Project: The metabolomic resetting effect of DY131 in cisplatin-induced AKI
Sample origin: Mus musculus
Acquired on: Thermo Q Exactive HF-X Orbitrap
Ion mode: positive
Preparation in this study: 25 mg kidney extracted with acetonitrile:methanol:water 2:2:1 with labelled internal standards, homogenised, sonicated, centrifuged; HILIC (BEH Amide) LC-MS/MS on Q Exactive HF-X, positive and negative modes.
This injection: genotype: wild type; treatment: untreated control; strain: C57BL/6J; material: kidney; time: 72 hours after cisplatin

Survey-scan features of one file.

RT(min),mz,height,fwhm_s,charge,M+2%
7.35,220.1,1.4e4,10,-,-
7.36,373.1,6.0e4,7,-,-
7.36,363.1,5.4e4,5,-,-
7.38,370.2,6.2e4,5,-,-
7.38,412.1,4.4e4,4,-,-
7.38,482.1,2.2e4,8,-,-
7.38,486.0,2.2e4,8,-,-
7.39,188.1,2.9e5,5,-,-
7.39,142.0,1.9e5,5,-,-
7.39,347.2,1.4e5,4,-,-
7.39,575.1,1.1e5,5,-,-
7.39,295.1,5.0e4,6,-,-
7.39,404.2,4.2e4,4,-,-
7.39,395.1,3.0e4,4,-,-
7.39,303.1,2.7e4,10,-,-
7.39,254.1,1.6e4,8,-,-
7.41,561.1,2.5e5,4,-,-
7.41,365.2,2.1e5,8,1,-
7.41,582.1,1.8e5,4,-,-
7.41,191.1,1.7e5,5,-,-
7.41,271.1,1.2e5,13,-,-
7.41,80.0,7.2e4,20,-,-
7.41,284.2,6.6e4,22,-,-
7.41,342.1,4.6e4,6,-,-
7.41,209.2,4.3e4,18,-,-
7.41,212.2,4.3e4,39,-,-
7.41,286.1,3.1e4,13,-,-
7.41,167.1,2.6e4,25,-,-
7.42,810.1,2.5e5,5,1,-
7.42,275.1,1.9e5,4,-,-
7.42,310.2,9.0e4,12,-,-
7.42,470.1,5.3e4,6,-,-
7.44,274.1,2.9e4,14,-,-
7.44,518.1,2.5e4,6,-,-
7.46,500.1,1.7e5,8,1,-
7.46,222.1,1.7e5,38,-,-
7.46,327.1,1.6e5,5,-,-
7.46,109.1,1.1e5,72,-,-
7.46,285.1,7.0e4,5,-,-
7.46,530.1,6.4e4,12,-,-
7.46,244.1,4.0e4,11,-,-
7.47,389.2,2.8e5,5,-,-
7.47,292.1,7.8e4,7,-,-
7.47,678.1,5.6e4,4,-,-
7.47,397.2,3.4e4,11,-,-
7.49,208.2,2.6e5,24,-,-
7.49,310.2,1.8e5,6,1,-
7.49,412.1,1.2e5,4,-,-
7.49,467.0,7.6e4,4,-,-
7.49,485.1,5.9e4,5,-,-
7.49,74.1,3.5e4,17,-,-
7.49,300.2,3.4e4,11,-,-
7.49,200.1,2.6e4,7,-,-
7.49,198.1,2.5e4,10,-,-
7.50,426.0,3.2e5,6,-,-
7.50,370.1,2.5e5,6,-,-
7.50,351.2,1.9e5,11,-,-
7.50,468.1,1.9e5,5,1,-
7.50,264.0,1.6e5,5,-,-
7.50,269.1,1.4e5,5,-,-
7.50,559.1,8.2e4,4,-,-
7.50,256.3,5.8e4,36,-,-
7.50,380.1,4.9e4,9,-,-
7.50,386.0,4.4e4,4,-,-
7.50,450.1,3.6e4,6,-,-
7.50,384.1,3.5e4,7,-,-
7.50,419.3,2.9e4,12,-,-
7.52,237.2,6.4e4,16,-,-
7.52,105.1,4.8e4,30,-,-
7.52,346.2,4.5e4,4,-,-
7.54,235.1,2.0e5,5,-,-
7.54,191.1,9.9e4,7,-,-
7.54,178.0,5.0e4,6,-,-
7.54,328.2,3.8e4,16,-,-
7.54,230.1,1.9e4,16,-,-
7.55,190.0,1.3e5,5,-,-
7.55,199.2,3.4e4,55,-,-
7.55,391.0,2.8e4,5,-,-
7.57,208.2,2.7e5,6,-,-
7.57,126.1,2.1e5,6,-,-
7.57,168.1,1.7e5,4,-,-
7.57,257.0,1.3e5,4,-,-
7.57,587.3,1.2e5,4,-,-
7.57,405.0,1.2e5,4,-,-
7.57,98.1,1.1e5,6,-,-
7.57,214.0,8.9e4,5,-,-
7.57,207.1,7.9e4,52,-,-
7.57,587.8,7.8e4,4,-,-
7.57,251.0,7.5e4,6,-,-
7.57,848.1,7.2e4,4,-,-
7.57,427.0,7.2e4,8,-,-
7.57,429.0,4.0e4,4,-,-
7.57,315.1,2.4e4,13,-,-
7.58,341.1,3.1e5,7,-,-
7.58,353.1,2.7e5,5,-,-
7.58,288.3,2.0e5,16,-,-
7.58,318.1,1.7e5,5,-,-
7.58,152.1,7.8e4,54,-,-
7.58,807.1,6.9e4,4,-,-
7.58,383.0,1.8e4,7,-,-
